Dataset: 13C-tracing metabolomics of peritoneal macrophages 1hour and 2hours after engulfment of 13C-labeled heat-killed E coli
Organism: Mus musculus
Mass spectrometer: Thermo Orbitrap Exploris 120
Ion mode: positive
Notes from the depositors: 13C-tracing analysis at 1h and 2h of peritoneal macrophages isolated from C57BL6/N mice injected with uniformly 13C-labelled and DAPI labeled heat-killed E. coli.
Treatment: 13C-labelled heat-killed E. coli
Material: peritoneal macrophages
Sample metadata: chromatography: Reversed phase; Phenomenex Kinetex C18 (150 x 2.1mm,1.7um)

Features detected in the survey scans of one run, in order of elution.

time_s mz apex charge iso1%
36 380.770 2.4e5 - -
36 384.764 2.0e5 - -
36 440.725 1.8e5 - -
36 364.829 1.4e5 - -
36 442.723 1.0e5 - -
36 199.991 9.9e4 - -
36 257.949 8.7e4 - -
36 112.896 7.4e4 - -
36 224.886 1.2e6 - -
36 138.907 1.2e6 - -
36 456.720 1.1e6 - -
36 140.904 7.8e5 - -
36 126.022 7.7e5 - -
36 258.865 7.0e5 - -
36 400.759 5.7e5 - -
36 260.862 4.9e5 - -
36 400.806 4.8e5 - -
36 238.863 4.7e5 - -
36 296.821 4.4e5 - -
36 342.800 4.2e5 - -
36 289.945 3.6e5 - -
36 134.045 3.3e5 - -
36 460.762 3.2e5 - -
36 356.777 3.1e5 - -
36 298.818 3.0e5 - -
36 354.780 3.0e5 - -
36 284.841 2.9e5 - -
36 285.903 2.8e5 - -
36 227.944 2.6e5 - -
36 480.747 2.5e5 - -
36 482.744 2.3e5 - -
36 240.860 1.7e5 - -
36 347.903 1.5e5 - -
36 200.907 1.4e5 - -
36 422.788 1.3e5 - -
36 80.050 1.1e5 - -
36 336.840 1.1e5 - -
36 424.785 9.2e4 - -
36 229.942 8.6e4 - -
36 578.724 8.6e4 - -
